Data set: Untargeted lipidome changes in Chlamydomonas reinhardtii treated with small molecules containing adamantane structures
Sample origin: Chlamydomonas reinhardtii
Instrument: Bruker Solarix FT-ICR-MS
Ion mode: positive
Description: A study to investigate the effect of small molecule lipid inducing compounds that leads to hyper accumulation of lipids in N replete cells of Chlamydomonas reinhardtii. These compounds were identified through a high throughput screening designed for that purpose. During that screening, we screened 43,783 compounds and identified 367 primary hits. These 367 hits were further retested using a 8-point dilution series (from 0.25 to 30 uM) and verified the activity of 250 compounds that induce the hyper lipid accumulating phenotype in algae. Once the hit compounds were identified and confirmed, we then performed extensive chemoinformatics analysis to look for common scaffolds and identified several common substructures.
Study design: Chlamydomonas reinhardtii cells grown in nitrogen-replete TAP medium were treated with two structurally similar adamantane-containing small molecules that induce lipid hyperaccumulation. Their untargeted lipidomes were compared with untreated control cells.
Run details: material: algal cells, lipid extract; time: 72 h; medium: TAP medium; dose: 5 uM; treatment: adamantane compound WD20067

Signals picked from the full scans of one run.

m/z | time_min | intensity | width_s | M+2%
924.534 | 20.70 | 2.1e7 | 11 | -
924.376 | 20.72 | 1.4e7 | 11 | -
1506.825 | 21.01 | 1.2e8 | 3 | 45
762.387 | 21.01 | 9.7e7 | 29 | -
926.514 | 21.01 | 5.2e7 | 4 | -
1507.132 | 21.01 | 9.6e6 | 3 | -
926.392 | 21.03 | 2.6e7 | 8 | 17
1670.981 | 21.03 | 2.4e7 | 8 | 57
463.246 | 21.03 | 1.4e7 | 8 | -
926.557 | 21.04 | 7.2e7 | 8 | 17
926.463 | 21.04 | 3.9e7 | 9 | 17
1671.691 | 21.04 | 1.2e7 | 4 | 23
803.501 | 21.05 | 2.1e7 | 18 | -
1511.880 | 21.05 | 1.6e7 | 11 | 47
1506.936 | 21.06 | 2.8e8 | 20 | 58
763.389 | 21.06 | 5.7e7 | 27 | -
762.571 | 21.06 | 1.3e7 | 3 | -
753.596 | 21.06 | 1.1e7 | 19 | -
803.528 | 21.07 | 1.5e7 | 23 | 21
583.428 | 21.07 | 1.1e7 | 12 | -
803.453 | 21.08 | 1.8e7 | 20 | -
762.598 | 21.08 | 1.4e7 | 18 | -
254.499 | 21.08 | 1.1e7 | 3 | -
1670.668 | 21.08 | 1.0e7 | 4 | 63
190.634 | 21.09 | 1.2e7 | 17 | -
382.229 | 21.09 | 1.2e7 | 21 | -
763.476 | 21.12 | 1.6e8 | 11 | -
381.263 | 21.13 | 6.3e7 | 8 | -
254.167 | 21.13 | 2.2e7 | 8 | -
1508.220 | 21.13 | 1.2e7 | 5 | -
254.185 | 21.14 | 3.0e7 | 13 | -
381.289 | 21.14 | 2.1e7 | 13 | -
753.991 | 21.14 | 1.2e7 | 18 | -
583.413 | 21.15 | 1.3e7 | 17 | -
762.304 | 21.16 | 5.1e7 | 9 | -
254.176 | 21.17 | 5.3e7 | 11 | -
1506.283 | 21.17 | 4.8e7 | 12 | -
753.463 | 21.17 | 2.0e7 | 16 | -
753.325 | 21.17 | 1.1e7 | 12 | -
762.617 | 21.17 | 1.1e7 | 13 | -
1507.685 | 21.18 | 1.3e8 | 11 | 19
753.429 | 21.18 | 2.1e7 | 13 | -
763.441 | 21.19 | 3.1e8 | 15 | -
763.339 | 21.19 | 5.5e7 | 15 | 5
381.742 | 21.19 | 5.3e7 | 16 | -
381.715 | 21.19 | 9.7e6 | 14 | -
1506.496 | 21.21 | 6.4e7 | 22 | -
381.729 | 21.21 | 5.1e7 | 21 | -
753.381 | 21.21 | 3.8e7 | 17 | -
1507.286 | 21.21 | 3.5e7 | 12 | -
2251.171 | 21.21 | 2.5e7 | 7 | -
830.534 | 21.21 | 1.4e7 | 19 | 16
753.551 | 21.21 | 9.8e6 | 14 | -
754.427 | 21.21 | 9.7e6 | 14 | -
1506.682 | 21.22 | 1.4e8 | 11 | -
381.269 | 21.22 | 6.8e7 | 12 | -
762.545 | 21.22 | 5.4e7 | 11 | -
254.189 | 21.22 | 3.0e7 | 3 | -
2254.174 | 21.22 | 1.6e7 | 10 | -
2252.643 | 21.22 | 1.6e7 | 5 | -
753.490 | 21.23 | 1.4e7 | 17 | -
254.499 | 21.24 | 1.2e7 | 6 | -
381.276 | 21.25 | 3.2e7 | 9 | -
762.446 | 21.27 | 1.1e9 | 3 | -
381.244 | 21.27 | 1.6e8 | 15 | -
763.503 | 21.27 | 1.4e8 | 22 | -
381.257 | 21.27 | 5.3e7 | 5 | -
254.172 | 21.27 | 4.1e7 | 9 | -
254.181 | 21.27 | 4.0e7 | 3 | -
254.167 | 21.27 | 2.3e7 | 4 | -
190.626 | 21.27 | 1.9e7 | 16 | -
254.160 | 21.27 | 1.5e7 | 23 | -
190.629 | 21.27 | 1.3e7 | 10 | -
190.636 | 21.27 | 1.2e7 | 10 | -
254.155 | 21.27 | 1.2e7 | 15 | -
381.228 | 21.28 | 7.9e7 | 25 | -
1508.496 | 21.28 | 3.1e7 | 22 | -
765.443 | 21.28 | 1.2e7 | 18 | -
254.190 | 21.28 | 1.2e7 | 7 | -
830.483 | 21.28 | 1.1e7 | 19 | -
382.243 | 21.28 | 9.8e6 | 18 | -
763.476 | 21.32 | 6.7e7 | 4 | -
254.168 | 21.32 | 9.3e6 | 4 | -
762.301 | 21.34 | 1.1e7 | 3 | -
926.553 | 21.43 | 1.4e7 | 13 | -
926.517 | 21.45 | 1.1e7 | 11 | 19
926.487 | 21.45 | 1.1e7 | 7 | -
1510.946 | 21.52 | 3.7e7 | 9 | 41
765.441 | 21.52 | 1.6e7 | 4 | -
1510.513 | 21.53 | 1.4e7 | 10 | 44
764.470 | 21.54 | 6.9e7 | 14 | -
464.281 | 21.75 | 1.1e7 | 7 | -
928.569 | 21.76 | 1.1e8 | 11 | 16
929.514 | 21.76 | 5.5e7 | 5 | 8
928.407 | 21.76 | 4.6e7 | 10 | 17
464.254 | 21.77 | 2.0e7 | 11 | -
1510.740 | 21.79 | 1.8e7 | 3 | 53
464.273 | 21.79 | 1.2e7 | 5 | -
1675.897 | 21.80 | 2.3e7 | 5 | 20
1515.817 | 21.80 | 9.4e6 | 4 | 57
1674.464 | 21.80 | 9.3e6 | 11 | 60
1512.865 | 21.82 | 5.3e7 | 11 | -
1675.012 | 21.82 | 2.9e7 | 10 | 57
766.465 | 21.82 | 1.8e7 | 5 | -
254.838 | 21.83 | 1.0e7 | 4 | -
764.402 | 21.84 | 9.6e7 | 17 | -
955.490 | 21.84 | 1.0e7 | 13 | -
585.426 | 21.84 | 9.6e6 | 11 | 12
382.249 | 21.85 | 4.8e7 | 9 | -
1515.910 | 21.85 | 1.1e7 | 14 | -
585.441 | 21.85 | 1.1e7 | 9 | -
764.485 | 21.87 | 2.7e8 | 13 | -
382.254 | 21.87 | 4.8e7 | 6 | -
1510.719 | 21.87 | 3.8e7 | 7 | 51
954.585 | 21.87 | 3.3e7 | 13 | 18
254.847 | 21.87 | 1.7e7 | 7 | -
954.485 | 21.87 | 1.6e7 | 14 | -
954.410 | 21.87 | 1.1e7 | 26 | -
805.512 | 21.87 | 1.0e7 | 8 | 16
764.513 | 21.88 | 2.1e8 | 15 | 13
1510.957 | 21.88 | 2.0e8 | 11 | 49
382.236 | 21.88 | 6.8e7 | 15 | -
765.404 | 21.88 | 5.3e7 | 15 | -
1510.519 | 21.88 | 4.5e7 | 11 | 49
382.262 | 21.88 | 1.7e7 | 7 | -
755.394 | 21.88 | 1.4e7 | 9 | -
764.451 | 21.89 | 2.2e8 | 9 | 12
764.363 | 21.89 | 3.5e7 | 9 | 12
766.496 | 21.89 | 2.2e7 | 13 | -
382.269 | 21.89 | 1.5e7 | 6 | -
254.842 | 21.89 | 1.5e7 | 7 | -
254.831 | 21.89 | 1.0e7 | 13 | -
765.492 | 21.93 | 6.8e7 | 5 | -
1510.857 | 21.94 | 1.2e8 | 11 | -
1513.870 | 21.94 | 2.2e7 | 13 | -
834.437 | 21.98 | 1.7e7 | 7 | 17
1580.944 | 21.98 | 1.2e7 | 7 | 55
834.515 | 22.00 | 2.3e7 | 6 | 15
834.466 | 22.00 | 1.8e7 | 9 | -
834.384 | 22.00 | 1.5e7 | 9 | 14
954.522 | 22.11 | 1.2e7 | 10 | -
767.490 | 22.18 | 1.5e7 | 9 | -
766.415 | 22.19 | 2.6e7 | 11 | 13
383.242 | 22.20 | 1.2e7 | 11 | -
931.521 | 22.41 | 4.4e7 | 4 | 8
930.422 | 22.47 | 6.8e7 | 12 | 18
792.510 | 22.47 | 9.8e6 | 5 | -
930.491 | 22.48 | 8.6e7 | 9 | 18
465.262 | 22.48 | 3.2e7 | 11 | -
1843.076 | 22.48 | 1.2e7 | 9 | 63
930.546 | 22.49 | 1.2e8 | 9 | -
465.280 | 22.49 | 1.5e7 | 9 | -
465.294 | 22.49 | 1.3e7 | 9 | -
930.583 | 22.51 | 1.5e8 | 13 | 17
1679.036 | 22.54 | 1.4e7 | 12 | 56
956.426 | 22.54 | 1.2e7 | 11 | 19
903.447 | 22.55 | 1.2e7 | 14 | -
956.599 | 22.56 | 3.0e7 | 11 | 18
793.522 | 22.56 | 1.0e7 | 6 | -
903.537 | 22.57 | 2.8e7 | 14 | 20
956.501 | 22.57 | 1.6e7 | 11 | 20
903.380 | 22.57 | 1.0e7 | 17 | 22
1194.768 | 22.57 | 9.3e6 | 11 | -
903.498 | 22.59 | 1.7e7 | 17 | 24
836.528 | 22.60 | 1.1e7 | 11 | 22
383.242 | 22.64 | 2.8e7 | 11 | -
766.506 | 22.65 | 1.0e8 | 12 | 12
766.416 | 22.65 | 5.3e7 | 13 | -
1514.985 | 22.65 | 3.9e7 | 9 | 52
383.260 | 22.65 | 1.2e7 | 11 | -
766.530 | 22.66 | 9.9e7 | 15 | -
767.489 | 22.66 | 4.0e7 | 9 | 8
1655.941 | 22.67 | 1.7e7 | 11 | 90
726.511 | 22.70 | 2.9e7 | 16 | 13
726.481 | 22.77 | 1.5e7 | 13 | 14
907.459 | 22.82 | 1.1e8 | 25 | -
454.219 | 22.82 | 1.7e7 | 27 | -
1658.952 | 22.86 | 1.7e7 | 15 | -
1813.935 | 22.86 | 1.2e7 | 22 | -
908.340 | 22.87 | 4.0e7 | 27 | -
910.504 | 22.87 | 1.5e7 | 38 | -
1520.013 | 22.87 | 9.8e6 | 9 | 18
768.543 | 22.89 | 6.1e7 | 16 | 14
768.500 | 22.89 | 4.5e7 | 13 | 13
768.430 | 22.89 | 2.9e7 | 15 | -
384.250 | 22.89 | 1.3e7 | 13 | -
907.339 | 22.90 | 5.4e7 | 27 | -
909.500 | 22.90 | 3.9e7 | 37 | -
453.718 | 22.90 | 2.5e7 | 27 | -
1519.010 | 22.90 | 1.0e7 | 10 | -
907.495 | 22.91 | 1.1e8 | 31 | -
1814.811 | 22.91 | 1.1e7 | 5 | -
1651.917 | 22.93 | 9.6e6 | 13 | -
453.748 | 22.95 | 1.0e7 | 25 | -
939.517 | 22.96 | 1.0e7 | 25 | -
908.498 | 22.97 | 8.4e7 | 30 | -
907.403 | 22.98 | 6.0e7 | 28 | 37
453.734 | 22.98 | 9.6e6 | 27 | -
1718.967 | 23.03 | 1.5e7 | 9 | 88
1606.985 | 23.09 | 9.9e6 | 9 | 57
812.408 | 23.10 | 4.5e7 | 12 | 12
812.535 | 23.11 | 9.5e7 | 13 | 14
812.505 | 23.11 | 7.9e7 | 12 | -
406.243 | 23.11 | 1.9e7 | 12 | -
1641.036 | 23.11 | 1.4e7 | 9 | 62
1727.058 | 23.13 | 1.1e7 | 11 | 53
932.508 | 23.16 | 8.3e7 | 12 | 18
466.270 | 23.16 | 2.7e7 | 13 | -
466.288 | 23.16 | 1.6e7 | 11 | -
932.600 | 23.17 | 1.4e8 | 13 | 17
932.437 | 23.17 | 5.6e7 | 14 | 18
932.562 | 23.19 | 1.1e8 | 12 | 13
466.302 | 23.19 | 1.1e7 | 11 | -
838.547 | 23.21 | 3.7e7 | 10 | 14
904.541 | 23.21 | 9.6e6 | 18 | -
838.413 | 23.22 | 1.4e7 | 11 | 14
748.554 | 23.22 | 1.3e7 | 12 | -
958.614 | 23.23 | 2.7e7 | 11 | 18
838.498 | 23.24 | 1.8e7 | 6 | -
958.518 | 23.24 | 1.6e7 | 9 | 20
903.537 | 23.24 | 1.6e7 | 19 | -
958.440 | 23.24 | 1.1e7 | 12 | 20
838.467 | 23.24 | 9.9e6 | 8 | 19
958.567 | 23.26 | 1.7e7 | 9 | 19
794.536 | 23.26 | 1.2e7 | 5 | -
750.569 | 23.26 | 9.8e6 | 8 | 13
768.517 | 23.28 | 1.6e7 | 8 | -
776.582 | 23.29 | 1.1e7 | 21 | 15
919.530 | 23.31 | 9.6e6 | 13 | 23
932.536 | 23.34 | 2.3e7 | 4 | 17
776.555 | 23.40 | 9.3e6 | 14 | -
728.480 | 23.49 | 1.4e7 | 5 | 13
770.494 | 23.50 | 3.1e7 | 9 | 15
728.528 | 23.50 | 3.0e7 | 15 | -
854.520 | 23.51 | 3.4e7 | 11 | 13
1691.034 | 23.51 | 1.8e7 | 9 | 53
770.445 | 23.52 | 2.6e7 | 12 | 13
1690.911 | 23.52 | 1.1e7 | 7 | 55
854.474 | 23.53 | 3.1e7 | 11 | -
854.412 | 23.53 | 2.3e7 | 11 | 14
577.494 | 23.53 | 1.4e7 | 9 | 12
385.257 | 23.53 | 1.2e7 | 11 | -
427.249 | 23.53 | 1.0e7 | 11 | -
854.552 | 23.54 | 6.1e7 | 13 | 14
754.435 | 23.54 | 2.8e7 | 20 | 14
1607.027 | 23.54 | 1.6e7 | 9 | 50
377.251 | 23.54 | 1.3e7 | 17 | -
837.497 | 23.54 | 9.6e6 | 9 | -
770.560 | 23.57 | 6.0e7 | 13 | 12
577.509 | 23.57 | 1.6e7 | 11 | -
837.527 | 23.57 | 1.4e7 | 13 | -
770.534 | 23.58 | 4.5e7 | 11 | 14
729.532 | 23.58 | 1.4e7 | 15 | -
1600.995 | 23.59 | 2.7e7 | 9 | 46
871.470 | 23.60 | 2.7e7 | 11 | 20
754.482 | 23.60 | 2.5e7 | 13 | -
871.403 | 23.60 | 1.7e7 | 11 | 19
754.545 | 23.61 | 9.0e7 | 16 | 14
764.527 | 23.61 | 2.5e7 | 9 | 13
1645.998 | 23.61 | 1.7e7 | 11 | -
575.493 | 23.61 | 1.2e7 | 11 | -
754.519 | 23.63 | 6.4e7 | 17 | -
871.549 | 23.64 | 6.4e7 | 11 | 18
1647.007 | 23.64 | 5.2e7 | 14 | 72
1639.967 | 23.64 | 4.2e7 | 9 | -
764.499 | 23.64 | 1.7e7 | 11 | -
1729.994 | 23.66 | 1.4e7 | 11 | 93
1087.532 | 23.68 | 9.9e6 | 45 | -
1787.714 | 23.72 | 1.1e7 | 5 | 38
1785.714 | 23.73 | 9.6e6 | 7 | -
934.621 | 23.74 | 1.3e8 | 11 | 16
934.527 | 23.74 | 9.0e7 | 12 | 16
467.278 | 23.74 | 2.4e7 | 14 | -
467.297 | 23.74 | 1.6e7 | 12 | -
1810.916 | 23.74 | 1.3e7 | 12 | 40
1811.069 | 23.74 | 1.2e7 | 11 | -
934.390 | 23.74 | 1.1e7 | 14 | 21
894.521 | 23.75 | 1.3e8 | 37 | -
934.452 | 23.75 | 5.2e7 | 14 | 18
917.555 | 23.80 | 9.4e6 | 25 | -
893.518 | 23.81 | 1.8e8 | 38 | -
935.590 | 23.81 | 3.6e7 | 11 | -
885.529 | 23.81 | 2.9e7 | 21 | 21
896.523 | 23.81 | 2.2e7 | 37 | -
892.512 | 23.81 | 1.3e7 | 30 | -
1615.963 | 23.82 | 1.2e7 | 11 | 78
885.443 | 23.85 | 1.5e7 | 25 | 21
885.497 | 23.85 | 9.5e6 | 9 | -
1641.984 | 23.88 | 4.4e7 | 11 | 85
1777.977 | 23.89 | 1.4e7 | 16 | 99
766.518 | 23.89 | 1.0e7 | 9 | 17
766.543 | 23.90 | 1.2e7 | 12 | -
893.483 | 23.99 | 1.3e8 | 21 | -
892.478 | 23.99 | 9.3e6 | 14 | -
893.431 | 24.01 | 1.1e8 | 36 | 31
893.366 | 24.01 | 7.8e7 | 34 | 33
1785.971 | 24.01 | 5.3e7 | 23 | -
446.747 | 24.01 | 2.0e7 | 36 | -
446.730 | 24.02 | 4.0e7 | 34 | -
1785.660 | 24.02 | 1.4e7 | 15 | -
1785.358 | 24.02 | 1.2e7 | 23 | -
892.421 | 24.02 | 9.3e6 | 23 | -
894.485 | 24.10 | 8.1e7 | 21 | 17
1554.903 | 24.10 | 3.8e7 | 12 | -
446.759 | 24.10 | 1.3e7 | 22 | -
1555.442 | 24.12 | 1.5e7 | 13 | 65
1555.909 | 24.15 | 9.2e7 | 12 | 69
1640.991 | 24.18 | 1.2e7 | 8 | -
1623.007 | 24.18 | 1.0e7 | 10 | 88
776.586 | 24.18 | 9.9e6 | 16 | -
772.577 | 24.19 | 6.9e7 | 9 | 14
1648.011 | 24.19 | 5.2e7 | 7 | -
748.526 | 24.19 | 1.7e7 | 9 | 19
1647.748 | 24.19 | 9.5e6 | 7 | -
772.550 | 24.21 | 7.1e7 | 8 | 13
772.460 | 24.21 | 3.0e7 | 9 | 12
1527.080 | 24.21 | 2.6e7 | 6 | 46
663.439 | 24.21 | 1.7e7 | 13 | 13
386.265 | 24.21 | 1.4e7 | 8 | -
960.635 | 24.22 | 9.5e6 | 7 | 17
772.507 | 24.23 | 2.9e7 | 7 | 13
730.545 | 24.25 | 4.4e7 | 11 | 11
869.533 | 24.28 | 1.8e7 | 11 | -
917.553 | 24.29 | 1.2e7 | 12 | 21
730.508 | 24.29 | 1.2e7 | 11 | -
871.512 | 24.30 | 2.2e7 | 8 | -
740.507 | 24.32 | 3.0e7 | 13 | 10
936.741 | 24.33 | 9.6e6 | 3 | -
872.517 | 24.34 | 1.4e7 | 7 | -
730.524 | 24.34 | 9.4e6 | 9 | -
1659.069 | 24.36 | 2.4e7 | 17 | 52
740.484 | 24.36 | 1.8e7 | 7 | 13
936.635 | 24.39 | 3.0e8 | 13 | 18
468.367 | 24.39 | 9.7e6 | 12 | -
468.326 | 24.40 | 2.3e7 | 11 | -
937.470 | 24.41 | 5.9e7 | 15 | 8
936.549 | 24.42 | 3.3e8 | 13 | 11
468.307 | 24.42 | 5.8e7 | 12 | -
312.213 | 24.42 | 1.2e7 | 10 | -
234.162 | 24.42 | 1.1e7 | 11 | -
936.395 | 24.43 | 4.5e7 | 17 | -
936.468 | 24.44 | 1.0e8 | 15 | -
757.543 | 24.44 | 9.6e7 | 11 | -
814.591 | 24.44 | 2.0e7 | 15 | -
312.203 | 24.44 | 1.3e7 | 13 | -
312.228 | 24.44 | 1.1e7 | 9 | -
468.287 | 24.45 | 8.3e7 | 15 | -
756.450 | 24.45 | 6.9e7 | 27 | -
936.608 | 24.46 | 4.0e8 | 6 | -
1855.192 | 24.46 | 2.7e7 | 15 | 68
378.305 | 24.46 | 1.5e7 | 5 | -
871.548 | 24.48 | 1.0e8 | 13 | 20
468.355 | 24.48 | 1.5e7 | 6 | -
815.594 | 24.48 | 1.1e7 | 21 | -
937.395 | 24.49 | 2.4e7 | 16 | 8
252.199 | 24.49 | 9.8e6 | 4 | -
252.210 | 24.49 | 9.8e6 | 5 | -
468.320 | 24.50 | 3.7e7 | 5 | -
815.545 | 24.50 | 1.1e7 | 17 | -
757.452 | 24.51 | 4.2e7 | 24 | -
468.266 | 24.51 | 1.0e7 | 14 | -
757.567 | 24.52 | 1.1e8 | 17 | 5
814.617 | 24.52 | 1.7e7 | 11 | 16
378.297 | 24.53 | 3.0e7 | 9 | -
468.822 | 24.53 | 1.1e7 | 5 | -
758.546 | 24.54 | 2.8e7 | 18 | -
814.542 | 24.54 | 1.9e7 | 19 | -
756.515 | 24.55 | 6.5e8 | 7 | -
757.506 | 24.55 | 1.8e8 | 11 | -
378.275 | 24.55 | 1.0e8 | 10 | -
252.187 | 24.55 | 1.9e7 | 11 | -
252.204 | 24.55 | 1.7e7 | 7 | -
189.142 | 24.55 | 1.4e7 | 11 | -
1512.074 | 24.55 | 1.1e7 | 15 | 58
756.563 | 24.58 | 2.1e8 | 14 | -
378.760 | 24.58 | 3.9e7 | 17 | -
252.195 | 24.58 | 1.7e7 | 9 | -
740.448 | 24.58 | 1.1e7 | 22 | -
756.397 | 24.59 | 7.4e7 | 9 | 14
378.245 | 24.59 | 1.4e7 | 10 | -
740.486 | 24.60 | 1.3e7 | 11 | -
435.730 | 24.60 | 1.2e7 | 31 | -
378.259 | 24.61 | 6.6e7 | 19 | -
704.514 | 24.65 | 2.7e7 | 3 | -
871.557 | 24.66 | 1.5e8 | 7 | -
290.537 | 24.66 | 1.1e7 | 6 | -
704.480 | 24.67 | 3.0e7 | 13 | 12
1627.062 | 24.67 | 1.1e7 | 16 | -
873.536 | 24.69 | 6.5e7 | 9 | 4
1741.746 | 24.69 | 2.4e7 | 4 | -
871.518 | 24.70 | 1.1e9 | 6 | -
1628.064 | 24.70 | 1.8e7 | 15 | 37
1744.945 | 24.70 | 1.8e7 | 5 | -
290.526 | 24.70 | 1.6e7 | 9 | -
435.832 | 24.70 | 1.3e7 | 6 | -
436.308 | 24.70 | 1.0e7 | 3 | -
774.529 | 24.70 | 9.3e6 | 11 | 15
1741.930 | 24.71 | 6.9e7 | 5 | -
436.249 | 24.71 | 6.4e7 | 31 | -
704.533 | 24.71 | 5.6e7 | 11 | 12
